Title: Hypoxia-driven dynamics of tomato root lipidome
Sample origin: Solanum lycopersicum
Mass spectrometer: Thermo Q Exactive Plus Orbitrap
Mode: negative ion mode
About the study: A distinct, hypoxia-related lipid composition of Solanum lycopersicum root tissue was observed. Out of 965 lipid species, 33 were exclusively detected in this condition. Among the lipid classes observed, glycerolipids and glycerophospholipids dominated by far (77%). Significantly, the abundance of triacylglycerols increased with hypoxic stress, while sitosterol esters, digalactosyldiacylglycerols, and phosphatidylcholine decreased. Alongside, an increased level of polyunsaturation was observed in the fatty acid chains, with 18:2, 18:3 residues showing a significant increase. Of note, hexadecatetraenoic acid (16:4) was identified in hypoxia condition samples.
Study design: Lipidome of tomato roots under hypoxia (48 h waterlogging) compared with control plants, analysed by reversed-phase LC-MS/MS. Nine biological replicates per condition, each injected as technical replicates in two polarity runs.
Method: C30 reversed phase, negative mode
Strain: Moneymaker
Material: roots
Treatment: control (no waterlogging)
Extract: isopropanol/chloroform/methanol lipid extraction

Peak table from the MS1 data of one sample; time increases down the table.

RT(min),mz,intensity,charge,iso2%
12.09,832.470,6.6e4,-,-
12.11,858.468,3.1e5,1,29
12.11,748.514,2.1e5,1,35
12.11,776.537,1.3e5,-,-
12.11,815.461,1.2e5,1,-
12.11,812.461,9.7e4,1,-
12.11,144.959,9.3e4,-,-
12.11,294.180,8.2e4,-,-
12.11,484.198,5.3e4,-,-
12.14,870.526,1.9e5,1,-
12.14,115.915,1.7e5,-,-
12.14,115.879,1.6e5,-,-
12.14,758.471,1.0e5,-,-
12.14,758.614,9.5e4,-,-
12.14,255.233,6.7e4,-,-
12.17,102.931,2.4e5,-,-
12.17,158.969,1.6e5,-,-
12.17,158.983,8.7e4,-,-
12.17,157.983,6.9e4,-,-
12.17,119.933,6.4e4,-,-
12.17,998.614,6.0e4,-,-
12.17,783.600,5.7e4,-,-
12.19,130.928,4.1e5,-,-
12.19,118.935,2.0e5,-,-
12.19,437.206,1.2e5,1,-
12.22,654.457,6.1e5,1,-
12.22,131.914,2.8e5,-,-
12.22,134.921,2.3e5,-,-
12.22,597.189,1.8e5,-,-
12.22,115.924,1.7e5,-,-
12.22,160.990,1.4e5,-,-
12.22,173.925,1.1e5,-,-
12.22,112.988,1.1e5,-,-
12.22,134.926,1.0e5,-,-
12.22,629.127,1.0e5,1,-
12.22,116.885,8.7e4,-,-
12.22,116.931,7.4e4,-,-
12.22,146.930,7.1e4,-,-
12.22,144.927,6.9e4,-,-
12.22,115.926,5.9e4,-,-
12.25,189.920,5.9e5,-,-
12.25,724.493,4.5e5,1,-
12.25,128.927,1.8e5,-,-
12.25,112.990,7.6e4,-,-
12.27,100.925,5.2e5,-,-
12.27,160.917,3.0e5,-,-
12.27,112.946,1.3e5,-,-
12.27,795.529,8.8e4,-,-
12.27,116.968,8.7e4,-,-
12.27,332.856,5.6e4,-,-
12.27,132.899,5.4e4,-,-
12.30,145.930,5.2e5,-,-
12.30,770.499,3.3e5,1,11
12.30,136.890,2.5e5,-,-
12.30,336.856,1.9e5,-,-
12.30,210.916,1.3e5,-,-
12.30,115.880,1.2e5,-,-
12.30,330.857,1.2e5,-,-
12.30,159.893,1.1e5,-,-
12.30,158.911,1.0e5,-,-
12.30,144.928,9.8e4,-,-
12.30,257.908,8.6e4,-,-
12.30,214.909,7.1e4,-,-
12.30,144.918,6.7e4,-,-
12.30,261.914,6.6e4,-,-
12.30,332.827,6.1e4,-,-
12.30,228.854,6.1e4,-,-
12.33,259.901,5.8e5,1,-
12.33,199.850,5.5e5,-,-
12.33,303.899,4.0e5,1,-
12.33,226.978,3.3e5,-,-
12.33,201.858,3.1e5,-,-
12.33,796.512,3.0e5,1,13
12.33,256.906,2.7e5,-,-
12.33,213.910,2.5e5,1,-
12.33,417.876,2.1e5,1,-
12.33,334.855,1.6e5,-,-
12.33,341.858,1.6e5,-,-
12.33,342.855,1.5e5,-,-
12.33,274.896,1.4e5,-,-
12.33,101.940,1.2e5,-,-
12.33,242.906,1.1e5,-,-
12.33,338.858,9.7e4,-,-
12.33,754.540,9.0e4,-,-
12.33,335.856,8.9e4,-,-
12.33,244.849,8.0e4,-,-
12.33,190.921,8.0e4,-,-
12.33,202.857,7.6e4,-,-
12.33,180.973,7.5e4,-,-
12.33,307.904,6.0e4,-,-
12.35,113.023,2.6e5,-,-
12.35,699.481,2.2e5,-,-
12.35,112.980,1.8e5,-,-
12.35,115.960,1.7e5,-,-
12.35,101.923,1.7e5,-,-
12.35,260.899,1.7e5,-,-
12.35,198.864,1.7e5,-,-
12.35,112.981,1.6e5,-,-
12.35,333.856,1.4e5,-,-
12.35,115.916,1.4e5,-,-
